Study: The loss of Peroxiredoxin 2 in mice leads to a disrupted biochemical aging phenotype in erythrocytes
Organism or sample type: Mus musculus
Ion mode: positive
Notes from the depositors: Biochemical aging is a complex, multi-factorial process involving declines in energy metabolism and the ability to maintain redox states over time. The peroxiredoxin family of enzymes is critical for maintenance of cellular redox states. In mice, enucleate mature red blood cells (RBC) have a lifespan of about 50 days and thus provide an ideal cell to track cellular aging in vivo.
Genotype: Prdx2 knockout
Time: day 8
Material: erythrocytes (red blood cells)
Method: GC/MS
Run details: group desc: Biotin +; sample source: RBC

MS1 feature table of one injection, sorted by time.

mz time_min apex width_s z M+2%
97.2 11.36 8.1e4 1 - -
98.1 11.36 6.6e4 2 - -
201.1 11.36 6.5e4 1 1 -
128.0 11.36 6.3e4 2 - -
58.3 11.36 6.1e4 1 - -
115.1 11.36 5.9e4 2 - -
74.1 11.37 2.5e5 1 - -
116.1 11.37 2.1e5 2 - -
131.1 11.37 1.6e5 1 - -
69.1 11.37 1.5e5 1 - -
57.2 11.37 1.3e5 1 - -
133.1 11.37 1.2e5 2 - -
130.2 11.37 1.1e5 1 - -
66.9 11.37 1.0e5 2 - -
95.1 11.37 8.9e4 1 - -
56.3 11.37 8.4e4 1 - -
83.0 11.37 7.5e4 1 - -
71.1 11.37 7.0e4 1 - -
61.1 11.37 5.9e4 2 - -
72.1 11.37 9.3e4 2 - -
70.1 11.37 6.1e4 2 - -
206.2 11.38 8.7e4 2 - -
193.1 11.39 6.3e4 6 - -
148.7 11.39 6.0e4 1 - -
191.1 11.41 8.2e4 2 - -
206.4 11.42 1.3e5 1 - -
208.1 11.43 1.3e5 10 - -
206.0 11.44 6.3e4 2 - -
299.1 11.44 7.8e4 3 - -
146.6 11.46 1.3e5 2 - -
221.1 11.46 7.4e4 2 - -
147.4 11.47 1.5e5 2 - -
149.2 11.48 6.7e4 2 - -
209.1 11.48 6.3e4 2 - -
191.2 11.49 6.3e4 1 - -
341.0 11.49 6.0e4 2 - -
281.1 11.50 1.3e5 12 - -
148.2 11.51 7.5e4 1 - -
281.4 11.52 1.0e5 1 - -
305.2 11.55 2.0e5 1 - -
306.2 11.55 9.6e4 1 - -
318.2 11.55 8.5e4 1 - -
96.1 11.55 8.0e4 1 - -
192.3 11.55 6.8e4 1 - -
204.1 11.55 6.3e4 2 - -
319.2 11.55 6.1e4 1 - -
191.2 11.55 1.4e5 2 - -
133.1 11.55 1.1e5 1 - -
102.9 11.55 7.4e4 2 - -
265.1 11.55 7.0e4 2 - -
72.2 11.56 7.1e4 3 - -
206.3 11.56 7.1e4 3 - -
281.3 11.57 6.8e4 3 - -
341.0 11.59 6.4e4 2 - -
72.7 11.61 1.4e5 2 - -
104.1 11.62 2.3e5 1 - -
105.1 11.62 2.3e5 1 - -
78.1 11.62 1.9e5 2 - -
77.0 11.62 1.6e5 2 - -
65.1 11.62 1.4e5 1 - -
103.1 11.62 1.3e5 1 - -
74.4 11.62 1.0e5 2 - -
79.0 11.62 1.0e5 1 - -
134.2 11.62 9.2e4 1 - -
272.7 11.62 8.4e4 1 - -
146.8 11.63 1.8e5 1 - -
69.1 11.63 1.5e5 1 - -
119.0 11.63 1.4e5 1 - -
117.1 11.63 1.4e5 1 - -
148.4 11.63 7.9e4 1 - -
70.2 11.63 7.8e4 2 - -
56.1 11.63 7.6e4 1 - -
83.2 11.63 6.7e4 1 - -
67.1 11.63 6.4e4 1 - -
106.1 11.63 6.3e4 1 - -
85.1 11.63 6.2e4 1 - -
115.1 11.63 9.4e4 2 - -
148.0 11.64 5.9e4 2 - -
206.2 11.64 7.0e4 2 - -
66.0 11.66 6.2e4 2 - -
72.4 11.67 8.8e4 2 - -
69.0 11.67 8.4e4 2 - -
191.1 11.67 8.7e4 5 - -
96.1 11.68 7.2e4 1 - -
146.3 11.68 6.1e4 4 - -
341.0 11.69 6.2e4 1 - -
93.1 11.72 6.3e4 2 - -
75.0 11.72 1.6e5 3 - -
206.3 11.74 9.1e4 4 - -
72.1 11.75 7.0e4 3 - -
148.0 11.77 6.6e4 3 - -
209.2 11.79 7.8e4 1 - -
206.1 11.80 1.1e5 3 - -
74.1 11.80 7.3e4 2 - -
299.0 11.82 1.4e5 4 - -
299.4 11.82 6.8e4 3 - -
327.5 11.83 1.1e5 1 1 -
97.2 11.84 6.8e4 2 - -
205.3 11.85 7.0e4 2 - -
77.1 11.86 7.7e4 6 - -
